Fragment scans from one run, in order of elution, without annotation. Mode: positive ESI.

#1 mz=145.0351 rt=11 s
strong (>30%): 84.960 122.019
medium (5-30%): 86.096 102.970 120.981 121.966 128.107
weak (<5%): 99.044

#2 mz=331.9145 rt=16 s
strong (>30%): 123.055 136.062 149.060 308.899
medium (5-30%): 60.056 75.090 80.948 92.998 96.994 173.143 193.967 201.067 202.042 248.784 326.911

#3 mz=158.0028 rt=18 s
strong (>30%): 97.008 106.992 125.002
medium (5-30%): 55.935 88.968 90.948 125.961 128.951 135.945 146.961 153.956
weak (<5%): 72.937 78.997 107.950 114.971

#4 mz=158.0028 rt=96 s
strong (>30%): 97.008 106.992 125.003
medium (5-30%): 55.935 88.968 90.948 107.950 125.961 128.951 135.945 146.961 153.956
weak (<5%): 72.937 78.997 114.971

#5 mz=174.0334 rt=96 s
strong (>30%): 106.992 125.003 128.951
medium (5-30%): 55.935 88.968 97.008 114.972 118.086 125.961 135.945 146.961 153.956 158.003 158.962
weak (<5%): 151.938

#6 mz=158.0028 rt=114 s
strong (>30%): 97.008 106.992 125.002
medium (5-30%): 55.935 78.997 88.968 125.961 128.951 135.945 146.961 153.956
weak (<5%): 90.948 107.950 114.972

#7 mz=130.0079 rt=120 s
strong (>30%): 84.081 87.004 113.964
medium (5-30%): 60.056 88.953 96.009 97.008 120.024 125.961
weak (<5%): 84.045 86.006 107.951

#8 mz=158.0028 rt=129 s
strong (>30%): 97.008 106.992 125.003
medium (5-30%): 55.935 78.997 88.968 125.961 128.951 135.945 146.961 153.956
weak (<5%): 90.948 107.950

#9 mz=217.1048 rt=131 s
strong (>30%): 194.943 217.105
medium (5-30%): 80.948 123.080 176.932 176.972 193.947
weak (<5%): 124.947

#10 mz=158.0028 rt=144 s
strong (>30%): 97.008 106.992 125.003
medium (5-30%): 55.935 125.961 128.951 135.945 146.961 153.956
weak (<5%): 78.997 88.968 90.948

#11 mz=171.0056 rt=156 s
strong (>30%): 122.019 150.014
medium (5-30%): 99.003 130.966 132.004 148.977 149.940
weak (<5%): 109.101 125.961 131.930

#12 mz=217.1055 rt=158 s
strong (>30%): 80.948 194.943 217.105
medium (5-30%): 111.044 124.976 128.951 129.054 155.071 173.081 176.972 194.926
weak (<5%): 90.977 150.984

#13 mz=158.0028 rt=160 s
strong (>30%): 97.008 106.992 125.003
medium (5-30%): 55.935 78.997 125.961 128.951 135.945 146.961 153.956
weak (<5%): 72.937 88.969 114.971

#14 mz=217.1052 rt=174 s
strong (>30%): 80.948 194.944 217.105
medium (5-30%): 90.977 96.932 107.914 111.044 155.070 173.081 176.973 194.984

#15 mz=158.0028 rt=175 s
strong (>30%): 97.008 106.992 125.003
medium (5-30%): 55.935 78.997 90.977 125.961 128.951 135.945 146.961 153.956

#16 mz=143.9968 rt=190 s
strong (>30%): 79.018 84.960 88.023 122.019
medium (5-30%): 56.965 70.013 102.970 120.024 120.981 121.966
weak (<5%): 97.007

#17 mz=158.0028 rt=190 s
strong (>30%): 97.008 106.992 125.003
medium (5-30%): 55.935 78.997 90.977 128.951 135.945 146.961 153.956
weak (<5%): 56.965 125.961

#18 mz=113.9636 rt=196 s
strong (>30%): 71.029 72.937
medium (5-30%): 80.035 90.948 96.081 113.964
weak (<5%): 100.024 108.958

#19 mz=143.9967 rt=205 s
strong (>30%): 79.018 84.960 88.023 122.019
medium (5-30%): 56.965 70.013 102.970 120.024 120.981 121.966
weak (<5%): 60.045 97.008

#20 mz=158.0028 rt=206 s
strong (>30%): 97.008 106.992 125.002
medium (5-30%): 55.935 90.977 125.961 128.951 135.945 146.961 153.956
weak (<5%): 56.965

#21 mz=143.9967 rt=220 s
strong (>30%): 79.018 84.960 88.023 122.019
medium (5-30%): 56.965 70.013 102.970 120.024 120.981 121.966

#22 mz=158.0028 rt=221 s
strong (>30%): 97.008 106.992 125.002
medium (5-30%): 55.935 78.997 90.977 128.951 135.945 146.961 153.956
weak (<5%): 56.965 88.968 125.961

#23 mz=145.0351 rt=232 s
strong (>30%): 84.960 121.966 122.019
medium (5-30%): 81.014 86.096 90.020 97.008 102.970 120.981 128.107

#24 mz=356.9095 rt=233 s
strong (>30%): 90.977 220.935
medium (5-30%): 288.921

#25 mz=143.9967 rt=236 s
strong (>30%): 79.018 84.960 88.023
medium (5-30%): 56.965 70.013 102.970 121.966 122.019
weak (<5%): 120.981

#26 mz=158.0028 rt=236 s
strong (>30%): 97.008 106.992 125.002
medium (5-30%): 55.935 56.965 78.997 90.977 125.961 128.951 135.945 146.961 153.956
weak (<5%): 72.937 90.948 102.091

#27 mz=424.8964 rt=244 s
strong (>30%): 90.977 220.934
medium (5-30%): 288.920 394.766
weak (<5%): 200.057

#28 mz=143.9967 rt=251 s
strong (>30%): 79.018 84.960 88.023
medium (5-30%): 56.965 70.013 102.970 121.966 122.019
weak (<5%): 120.024 120.981

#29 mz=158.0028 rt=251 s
strong (>30%): 97.008 106.992 125.002
medium (5-30%): 55.935 56.965 60.045 88.968 90.977 102.091 125.961 128.951 135.945 146.961 153.956
weak (<5%): 78.997

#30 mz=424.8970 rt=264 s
strong (>30%): 90.977 220.934 288.921

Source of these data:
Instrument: Q Exactive
This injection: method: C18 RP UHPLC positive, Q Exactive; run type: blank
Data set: Neurogerm Core buffer-stored samples.
